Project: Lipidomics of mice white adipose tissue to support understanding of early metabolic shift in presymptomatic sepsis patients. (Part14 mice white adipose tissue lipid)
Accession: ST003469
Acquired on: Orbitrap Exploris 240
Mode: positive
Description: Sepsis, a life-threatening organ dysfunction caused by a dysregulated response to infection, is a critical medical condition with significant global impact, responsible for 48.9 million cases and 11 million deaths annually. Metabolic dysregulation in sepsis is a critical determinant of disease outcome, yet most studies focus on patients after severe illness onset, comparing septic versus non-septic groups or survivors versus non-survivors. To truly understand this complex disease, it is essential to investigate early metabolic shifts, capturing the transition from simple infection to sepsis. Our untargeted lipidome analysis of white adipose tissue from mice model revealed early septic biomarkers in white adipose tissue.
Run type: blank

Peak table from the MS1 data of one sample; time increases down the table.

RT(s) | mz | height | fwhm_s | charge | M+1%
1229 | 953.375 | 6.2e4 | 11 | - | -
1229 | 723.582 | 6.2e4 | 16 | - | -
1229 | 882.643 | 5.8e4 | 5 | - | -
1229 | 770.061 | 5.5e4 | 7 | - | -
1229 | 551.346 | 5.3e4 | 11 | - | -
1229 | 796.085 | 5.2e4 | 5 | - | -
1229 | 714.528 | 4.7e4 | 11 | - | -
1230 | 536.165 | 8.0e4 | 230 | - | -
1230 | 1024.621 | 7.5e4 | 266 | - | -
1230 | 909.555 | 7.1e4 | 34 | - | -
1230 | 1159.358 | 5.3e4 | 10 | - | -
1231 | 820.604 | 1.1e5 | 8 | - | -
1231 | 499.816 | 6.0e4 | 7 | - | -
1231 | 1008.731 | 5.4e4 | 5 | - | -
1231 | 745.456 | 5.3e4 | 10 | - | -
1231 | 637.471 | 5.2e4 | 7 | - | -
1231 | 964.584 | 4.9e4 | 6 | - | -
1231 | 846.620 | 8.9e4 | 5 | - | -
1231 | 784.576 | 6.3e4 | 5 | - | -
1231 | 437.875 | 6.3e4 | 117 | - | -
1232 | 642.479 | 8.8e4 | 275 | - | -
1232 | 965.714 | 8.3e4 | 47 | - | -
1232 | 769.561 | 6.9e4 | 8 | - | -
1232 | 796.582 | 6.5e4 | 17 | - | -
1232 | 825.604 | 6.4e4 | 12 | - | -
1232 | 672.527 | 6.1e4 | 70 | - | -
1232 | 298.347 | 5.3e4 | 24 | - | -
1232 | 262.050 | 5.2e4 | 9 | - | -
1233 | 779.248 | 1.1e5 | 79 | - | -
1233 | 895.334 | 7.8e4 | 5 | - | -
1233 | 865.529 | 5.3e4 | 5 | - | -
1233 | 840.126 | 1.3e5 | 50 | - | -
1233 | 776.573 | 8.8e4 | 60 | - | -
1233 | 760.058 | 8.1e4 | 15 | - | -
1233 | 300.202 | 6.3e4 | 7 | - | -
1233 | 436.261 | 6.2e4 | 23 | - | -
1233 | 934.028 | 6.2e4 | 24 | - | -
1233 | 789.079 | 5.7e4 | 5 | - | -
1234 | 1007.725 | 1.0e5 | 13 | - | -
1234 | 875.318 | 7.3e4 | 35 | - | -
1234 | 615.454 | 7.2e4 | 31 | - | -
1234 | 779.574 | 7.1e4 | 4 | - | -
1234 | 848.625 | 5.9e4 | 10 | - | -
1234 | 571.429 | 5.6e4 | 13 | - | -
1234 | 205.086 | 5.1e4 | 14 | - | -
1234 | 430.389 | 4.8e4 | 5 | - | -
1234 | 1091.743 | 4.8e4 | 10 | - | -
1235 | 686.440 | 1.1e5 | 247 | - | -
1235 | 1100.814 | 9.1e4 | 12 | - | -
1235 | 1042.771 | 8.6e4 | 44 | - | -
1235 | 691.506 | 7.9e4 | 16 | - | -
1235 | 578.437 | 7.1e4 | 43 | - | -
1235 | 541.450 | 6.5e4 | 12 | - | -
1235 | 1014.752 | 6.2e4 | 7 | - | -
1235 | 656.494 | 6.2e4 | 33 | - | -
1235 | 639.659 | 5.7e4 | 53 | - | -
1235 | 488.301 | 5.3e4 | 45 | - | -
1235 | 666.687 | 5.3e4 | 7 | - | -
1235 | 321.264 | 4.9e4 | 24 | - | -
1235 | 628.385 | 1.1e5 | 246 | - | -
1235 | 956.708 | 8.2e4 | 14 | - | -
1235 | 834.616 | 7.7e4 | 28 | - | -
1235 | 760.547 | 6.9e4 | 10 | - | -
1235 | 534.283 | 6.5e4 | 34 | - | -
1235 | 993.742 | 6.4e4 | 51 | - | -
1235 | 838.616 | 5.9e4 | 6 | - | -
1235 | 1068.646 | 5.1e4 | 8 | - | -
1236 | 722.582 | 2.0e5 | 247 | - | -
1236 | 972.717 | 6.6e4 | 4 | - | -
1236 | 991.735 | 6.5e4 | 13 | - | -
1236 | 809.592 | 5.7e4 | 9 | - | -
1236 | 953.376 | 5.7e4 | 7 | - | -
1236 | 521.830 | 5.6e4 | 30 | - | -
1236 | 659.514 | 5.2e4 | 13 | - | -
1236 | 402.358 | 5.0e4 | 11 | - | -
1236 | 516.374 | 4.9e4 | 38 | - | -
1236 | 362.369 | 4.7e4 | 9 | - | -
1237 | 801.587 | 8.5e4 | 11 | - | -
1237 | 469.296 | 6.7e4 | 10 | - | -
1237 | 543.842 | 6.7e4 | 13 | - | -
1237 | 549.918 | 6.1e4 | 18 | - | -
1237 | 466.374 | 5.9e4 | 13 | - | -
1237 | 624.236 | 4.9e4 | 22 | - | -
1237 | 777.575 | 1.1e5 | 62 | - | -
1237 | 895.000 | 7.6e4 | 26 | 3 | 92
1237 | 878.645 | 5.1e4 | 11 | - | -
1238 | 808.592 | 7.2e4 | 21 | - | -
1238 | 256.300 | 6.0e4 | 70 | - | -
1238 | 865.529 | 5.9e4 | 24 | - | -
1238 | 1130.335 | 5.5e4 | 23 | - | -
1238 | 442.337 | 5.3e4 | 9 | - | -
1238 | 754.554 | 5.3e4 | 8 | - | -
1238 | 237.083 | 5.0e4 | 71 | - | -
1238 | 836.622 | 7.5e4 | 6 | - | -
1238 | 911.664 | 7.1e4 | 4 | - | -
1238 | 1076.765 | 6.1e4 | 5 | - | -
1238 | 806.094 | 5.8e4 | 17 | - | -
1239 | 245.100 | 1.5e5 | 262 | - | -
1239 | 731.536 | 1.2e5 | 28 | - | -
1239 | 847.617 | 1.2e5 | 10 | - | -
1239 | 644.495 | 1.1e5 | 102 | - | -
1239 | 985.729 | 8.1e4 | 52 | - | -
1239 | 705.521 | 7.2e4 | 13 | - | -
1239 | 837.621 | 6.9e4 | 8 | - | -
1239 | 672.526 | 6.1e4 | 23 | - | -
1239 | 529.332 | 5.8e4 | 5 | - | -
1239 | 734.529 | 5.8e4 | 18 | - | -
1239 | 601.472 | 5.5e4 | 12 | - | -
1240 | 483.409 | 1.0e5 | 246 | - | -
1240 | 782.582 | 8.2e4 | 24 | - | -
1240 | 788.578 | 8.1e4 | 14 | 2 | 98
1240 | 554.427 | 6.5e4 | 33 | - | -
1240 | 844.617 | 5.4e4 | 7 | - | -
1240 | 762.892 | 5.4e4 | 5 | - | -
1240 | 740.881 | 5.3e4 | 6 | - | -
1240 | 1072.794 | 5.2e4 | 4 | - | -
1240 | 587.868 | 4.8e4 | 7 | - | -
1240 | 772.569 | 7.0e4 | 9 | - | -
1240 | 742.674 | 5.9e4 | 7 | - | -
1240 | 1068.647 | 5.8e4 | 22 | - | -
1240 | 553.408 | 5.6e4 | 31 | - | -
1241 | 914.347 | 8.8e4 | 14 | - | -
1241 | 818.275 | 6.8e4 | 12 | - | -
1241 | 819.595 | 4.9e4 | 11 | - | -
1242 | 480.426 | 6.9e4 | 247 | - | -
1242 | 379.917 | 6.1e4 | 24 | - | -
1242 | 529.414 | 5.4e4 | 23 | - | -
1242 | 1130.833 | 5.3e4 | 7 | - | -
1242 | 767.562 | 1.1e5 | 20 | - | -
1242 | 830.610 | 9.1e4 | 7 | - | -
1242 | 1043.273 | 9.1e4 | 40 | - | -
1242 | 726.532 | 7.1e4 | 5 | - | -
1242 | 983.715 | 6.7e4 | 15 | - | -
1242 | 701.409 | 6.5e4 | 12 | - | -
1242 | 1014.752 | 6.2e4 | 9 | - | -
1242 | 491.309 | 6.0e4 | 60 | - | -
1242 | 551.345 | 5.6e4 | 9 | - | -
1242 | 733.800 | 5.2e4 | 5 | - | -
1242 | 997.608 | 5.1e4 | 5 | - | -
1243 | 243.942 | 2.1e5 | 182 | - | -
1243 | 646.474 | 1.0e5 | 207 | - | -
1243 | 721.207 | 9.9e4 | 21 | - | -
1243 | 840.624 | 8.4e4 | 58 | - | -
1243 | 914.679 | 7.9e4 | 16 | - | -
1243 | 535.335 | 6.6e4 | 56 | - | -
1243 | 735.539 | 5.6e4 | 10 | - | -
1243 | 634.877 | 4.7e4 | 9 | - | -
1244 | 636.480 | 1.1e5 | 20 | - | -
1244 | 780.572 | 7.5e4 | 10 | - | -
1244 | 712.524 | 7.3e4 | 5 | - | -
1244 | 587.868 | 6.3e4 | 5 | - | -
1244 | 584.359 | 5.9e4 | 18 | - | -
1244 | 513.843 | 5.8e4 | 12 | - | -
1244 | 585.477 | 5.2e4 | 12 | - | -
1244 | 445.346 | 5.1e4 | 22 | - | -
1244 | 798.922 | 8.0e4 | 4 | - | -
1244 | 792.573 | 6.8e4 | 9 | - | -
1244 | 1101.815 | 6.4e4 | 9 | - | -
1244 | 406.389 | 5.1e4 | 16 | - | -
1245 | 724.043 | 1.3e5 | 151 | - | -
1245 | 758.222 | 1.0e5 | 16 | - | -
1245 | 779.578 | 8.8e4 | 14 | - | -
1245 | 801.588 | 6.4e4 | 7 | - | -
1245 | 914.013 | 5.6e4 | 12 | - | -
1245 | 611.186 | 5.6e4 | 22 | - | -
1245 | 1159.357 | 5.3e4 | 9 | - | -
1245 | 585.108 | 5.3e4 | 7 | - | -
1245 | 1080.791 | 5.2e4 | 7 | - | -
1246 | 733.547 | 9.8e4 | 27 | - | -
1246 | 464.431 | 6.5e4 | 245 | - | -
1246 | 774.901 | 5.8e4 | 7 | - | -
1246 | 795.582 | 5.8e4 | 7 | - | -
1246 | 757.648 | 5.4e4 | 16 | - | -
1246 | 294.939 | 1.4e5 | 110 | - | -
1246 | 955.707 | 1.0e5 | 185 | - | -
1246 | 882.643 | 8.1e4 | 7 | - | -
1246 | 890.652 | 6.7e4 | 7 | - | -
1246 | 718.529 | 6.6e4 | 9 | - | -
1247 | 749.548 | 9.2e4 | 12 | - | -
1247 | 875.986 | 8.3e4 | 46 | - | -
1247 | 1008.732 | 6.6e4 | 11 | - | -
1247 | 285.928 | 5.7e4 | 20 | - | -
1248 | 701.860 | 8.5e4 | 80 | - | -
1248 | 757.891 | 8.4e4 | 4 | - | -
1248 | 1101.315 | 7.3e4 | 96 | - | -
1248 | 760.550 | 7.2e4 | 17 | - | -
1248 | 1071.791 | 6.1e4 | 18 | - | -
1248 | 573.359 | 5.7e4 | 18 | - | -
1248 | 695.521 | 5.4e4 | 7 | - | -
1248 | 794.581 | 4.7e4 | 8 | - | -
1248 | 778.584 | 1.0e5 | 33 | - | -
1248 | 837.291 | 8.9e4 | 16 | - | -
1248 | 972.723 | 7.3e4 | 8 | - | -
1248 | 770.564 | 7.2e4 | 14 | - | -
1248 | 837.620 | 6.0e4 | 11 | - | -
1248 | 768.563 | 5.6e4 | 14 | - | -
1248 | 1063.785 | 5.5e4 | 11 | - | -
1248 | 653.408 | 4.7e4 | 4 | - | -
1249 | 623.804 | 7.2e4 | 19 | - | -
1249 | 775.689 | 6.9e4 | 3 | - | -
1249 | 953.377 | 6.1e4 | 4 | - | -
1249 | 497.424 | 5.8e4 | 11 | - | -
1249 | 609.882 | 5.7e4 | 4 | - | -
1249 | 796.084 | 5.6e4 | 8 | - | -
1249 | 742.674 | 5.4e4 | 14 | - | -
1250 | 743.544 | 9.2e4 | 5 | - | -
1250 | 659.481 | 7.4e4 | 20 | - | -
1250 | 674.504 | 6.3e4 | 14 | - | -
1250 | 639.398 | 5.4e4 | 6 | - | -
1250 | 812.596 | 5.3e4 | 9 | - | -
1250 | 705.519 | 7.2e4 | 8 | - | -
1250 | 1043.773 | 7.0e4 | 11 | - | -
1250 | 875.318 | 6.7e4 | 11 | - | -
1250 | 543.842 | 6.5e4 | 17 | - | -
1250 | 584.438 | 5.8e4 | 35 | - | -
1250 | 604.456 | 5.4e4 | 10 | - | -
1250 | 1048.801 | 5.4e4 | 7 | - | -
1250 | 855.970 | 5.0e4 | 6 | - | -
1250 | 442.337 | 4.9e4 | 10 | - | -
1251 | 798.595 | 1.0e5 | 55 | - | -
1251 | 585.443 | 7.3e4 | 14 | - | -
1251 | 624.138 | 6.7e4 | 19 | - | -
1251 | 685.204 | 6.6e4 | 51 | - | -
1251 | 723.582 | 6.5e4 | 14 | - | -
1251 | 799.588 | 6.3e4 | 7 | - | -
1251 | 1072.794 | 5.4e4 | 6 | - | -
1251 | 515.892 | 5.1e4 | 17 | - | -
1251 | 614.450 | 4.7e4 | 3 | - | -
1252 | 762.561 | 6.3e4 | 27 | - | -
1252 | 972.389 | 5.9e4 | 12 | - | -
1252 | 1091.745 | 5.0e4 | 7 | - | -
1252 | 569.434 | 9.3e4 | 82 | - | -
1252 | 760.226 | 8.6e4 | 96 | - | -
1252 | 808.593 | 7.9e4 | 5 | - | -
1252 | 604.790 | 7.3e4 | 39 | - | -
1252 | 856.638 | 7.3e4 | 6 | - | -
1252 | 413.266 | 6.4e4 | 84 | - | -
1252 | 849.631 | 6.3e4 | 6 | - | -
1252 | 485.388 | 5.9e4 | 9 | - | -
1252 | 658.476 | 5.3e4 | 13 | - | -
1252 | 549.918 | 5.0e4 | 16 | - | -
1253 | 876.640 | 9.8e4 | 8 | - | -
1253 | 791.590 | 8.6e4 | 33 | - | -
1253 | 777.073 | 8.3e4 | 7 | 2 | 91
1253 | 554.426 | 7.2e4 | 8 | - | -
1253 | 767.563 | 6.7e4 | 9 | - | -
1253 | 734.528 | 5.8e4 | 10 | - | -
1253 | 595.371 | 4.8e4 | 12 | - | -
1254 | 753.563 | 9.0e4 | 8 | - | -
1254 | 853.623 | 6.7e4 | 7 | - | -
1254 | 587.868 | 6.2e4 | 11 | - | -
1254 | 469.393 | 5.5e4 | 9 | - | -
1254 | 584.358 | 5.5e4 | 7 | - | -
1254 | 1100.814 | 5.2e4 | 8 | - | -
1254 | 631.895 | 5.0e4 | 9 | - | -
1254 | 759.671 | 4.9e4 | 9 | - | -
1254 | 232.897 | 7.5e4 | 106 | - | -
1254 | 983.716 | 5.8e4 | 7 | - | -
1254 | 402.270 | 4.7e4 | 6 | - | -
1255 | 345.898 | 1.2e5 | 130 | - | -
1255 | 772.567 | 7.6e4 | 3 | - | -
1255 | 491.309 | 7.2e4 | 10 | - | -
1255 | 914.348 | 6.7e4 | 8 | - | -
1255 | 691.506 | 6.6e4 | 13 | - | -
1255 | 262.050 | 6.0e4 | 7 | - | -
1255 | 775.689 | 5.8e4 | 5 | - | -
1255 | 541.450 | 5.6e4 | 20 | - | -
1255 | 568.348 | 5.2e4 | 18 | - | -
1255 | 997.608 | 5.1e4 | 10 | - | -
1256 | 877.534 | 5.0e4 | 9 | - | -
1256 | 565.855 | 7.7e4 | 40 | - | -
1256 | 701.408 | 6.2e4 | 9 | - | -
1256 | 981.598 | 5.8e4 | 9 | - | -
1256 | 953.582 | 5.0e4 | 9 | - | -
1256 | 745.456 | 4.9e4 | 9 | - | -
1257 | 218.920 | 1.2e5 | 85 | - | -
1257 | 834.616 | 7.3e4 | 5 | 1 | 78
1257 | 365.105 | 6.4e4 | 4 | - | -
1257 | 557.348 | 5.4e4 | 15 | - | -
1257 | 696.438 | 5.1e4 | 10 | - | -
1258 | 413.885 | 5.1e4 | 12 | - | -
1258 | 964.584 | 5.1e4 | 8 | - | -
1258 | 675.419 | 4.9e4 | 6 | - | -
1258 | 789.483 | 5.5e4 | 12 | - | -
1259 | 402.358 | 5.8e4 | 18 | - | -
1259 | 609.882 | 5.5e4 | 6 | - | -
1259 | 732.446 | 5.4e4 | 22 | - | -
1259 | 492.405 | 5.4e4 | 11 | - | -
1259 | 410.856 | 5.0e4 | 15 | - | -
1259 | 332.331 | 1.8e5 | 13 | 1 | 29
1259 | 352.898 | 1.2e5 | 31 | - | -
1259 | 488.873 | 1.2e5 | 7 | - | -
1259 | 447.904 | 9.2e4 | 57 | - | -
1259 | 556.860 | 8.6e4 | 7 | - | -
1259 | 262.916 | 7.4e4 | 5 | - | -
1259 | 579.362 | 5.9e4 | 13 | - | -
1259 | 258.279 | 5.6e4 | 9 | - | -
1259 | 228.269 | 5.3e4 | 4 | - | -
1259 | 293.961 | 5.0e4 | 6 | - | -
1259 | 697.435 | 4.9e4 | 4 | - | -
1259 | 298.347 | 4.9e4 | 5 | - | -
1259 | 267.132 | 4.7e4 | 12 | - | -
1260 | 310.009 | 1.9e5 | 72 | - | -
1260 | 284.331 | 1.6e5 | 5 | - | -
1260 | 261.131 | 1.6e5 | 10 | - | -
1260 | 420.885 | 1.5e5 | 14 | - | -
1260 | 219.174 | 1.3e5 | 3 | - | -
1260 | 312.363 | 1.3e5 | 7 | - | -
1260 | 305.157 | 9.6e4 | 8 | - | -
1260 | 256.300 | 9.6e4 | 4 | - | -
1260 | 431.933 | 9.0e4 | 6 | - | -
1260 | 937.571 | 8.4e4 | 275 | - | -
1260 | 624.847 | 7.9e4 | 7 | - | -
1260 | 369.429 | 7.3e4 | 30 | - | -
1260 | 445.984 | 6.5e4 | 7 | - | -
1260 | 285.154 | 6.0e4 | 114 | - | -
1260 | 920.558 | 6.0e4 | 15 | - | -
1260 | 318.937 | 5.9e4 | 6 | - | -
1260 | 398.891 | 5.8e4 | 5 | - | -
1260 | 803.589 | 5.7e4 | 4 | - | -
1260 | 475.326 | 5.6e4 | 7 | - | -
1260 | 469.296 | 5.5e4 | 9 | - | -
1260 | 673.415 | 5.4e4 | 9 | - | -
1260 | 340.394 | 5.3e4 | 5 | - | -
1260 | 733.549 | 5.3e4 | 3 | - | -
1260 | 653.408 | 4.9e4 | 8 | - | -
1260 | 1008.612 | 4.8e4 | 5 | - | -
1261 | 281.905 | 1.5e5 | 7 | - | -
1261 | 553.854 | 1.0e5 | 7 | - | -
1261 | 621.842 | 1.0e5 | 6 | - | -
1261 | 692.835 | 7.5e4 | 7 | - | -
1261 | 363.944 | 6.6e4 | 11 | - | -
1261 | 757.816 | 6.4e4 | 5 | - | -
1261 | 417.879 | 5.7e4 | 7 | - | -
1261 | 331.209 | 5.6e4 | 10 | - | -
1261 | 349.892 | 4.8e4 | 5 | - | -
1261 | 279.179 | 1.9e5 | 6 | - | -
1261 | 544.894 | 1.9e5 | 5 | 1 | 18
1261 | 257.197 | 1.6e5 | 7 | - | -
1261 | 340.932 | 1.6e5 | 7 | - | -
1261 | 346.009 | 1.4e5 | 9 | - | -
1261 | 273.167 | 1.3e5 | 17 | - | -
1261 | 204.957 | 1.1e5 | 6 | - | -
1261 | 378.901 | 1.0e5 | 6 | - | -
1261 | 838.839 | 8.4e4 | 5 | - | -
1261 | 816.844 | 8.2e4 | 4 | - | -
1261 | 349.018 | 8.2e4 | 5 | - | -
1261 | 689.830 | 6.8e4 | 5 | - | -
1261 | 583.879 | 5.5e4 | 4 | - | -
1261 | 201.008 | 5.0e4 | 10 | - | -
1262 | 492.884 | 2.2e5 | 7 | - | -
1262 | 560.871 | 2.1e5 | 6 | - | -
1262 | 702.864 | 2.0e5 | 5 | - | -
1262 | 304.895 | 1.9e5 | 13 | - | -
1262 | 628.859 | 1.9e5 | 5 | - | -
1262 | 446.888 | 1.6e5 | 5 | - | -
1262 | 612.882 | 1.6e5 | 5 | - | -
1262 | 476.907 | 1.5e5 | 6 | - | -
1262 | 770.851 | 1.3e5 | 5 | - | -
1262 | 764.833 | 1.2e5 | 5 | - | -
1262 | 748.856 | 1.1e5 | 5 | - | -
1262 | 582.862 | 1.0e5 | 5 | - | -
1262 | 832.821 | 9.5e4 | 5 | - | -
1262 | 514.875 | 9.2e4 | 5 | - | -
1262 | 650.850 | 8.1e4 | 5 | - | -
1262 | 606.865 | 7.5e4 | 8 | - | -
1262 | 900.807 | 7.4e4 | 5 | - | -
1262 | 576.845 | 7.4e4 | 5 | - | -
1262 | 718.837 | 6.4e4 | 5 | - | -
1262 | 644.832 | 6.4e4 | 6 | - | -
1262 | 906.826 | 6.2e4 | 4 | - | -
1262 | 712.820 | 6.2e4 | 5 | - | -
1262 | 968.798 | 6.0e4 | 3 | - | -
1262 | 884.833 | 5.5e4 | 3 | - | -
1262 | 848.795 | 5.3e4 | 3 | - | -
1262 | 786.825 | 5.3e4 | 3 | - | -
1262 | 436.871 | 5.2e4 | 5 | - | -
1263 | 220.935 | 2.2e5 | 14 | - | -
1263 | 356.909 | 1.4e5 | 9 | - | -
1263 | 696.846 | 1.3e5 | 5 | - | -
1263 | 680.869 | 1.3e5 | 5 | - | -
1263 | 690.829 | 8.0e4 | 7 | - | -
1263 | 538.877 | 6.9e4 | 10 | - | -
1263 | 622.842 | 6.1e4 | 10 | - | -
1263 | 674.852 | 6.0e4 | 7 | - | -
1263 | 810.828 | 5.7e4 | 4 | - | -
1263 | 780.808 | 5.2e4 | 4 | - | -
1263 | 504.859 | 5.1e4 | 5 | - | -
1263 | 742.840 | 5.1e4 | 5 | - | -
1263 | 368.883 | 5.0e4 | 5 | - | -
1263 | 440.870 | 1.1e5 | 9 | - | -
1263 | 402.902 | 9.5e4 | 13 | - | -
1263 | 508.858 | 7.7e4 | 6 | - | -
1263 | 232.908 | 6.1e4 | 7 | - | -
1263 | 215.125 | 6.0e4 | 13 | - | -
1263 | 758.816 | 5.3e4 | 5 | - | -
1263 | 894.790 | 4.7e4 | 6 | - | -
1264 | 300.895 | 8.2e4 | 7 | - | -
1264 | 410.788 | 6.3e4 | 3 | - | -
1265 | 470.890 | 8.6e4 | 11 | - | -
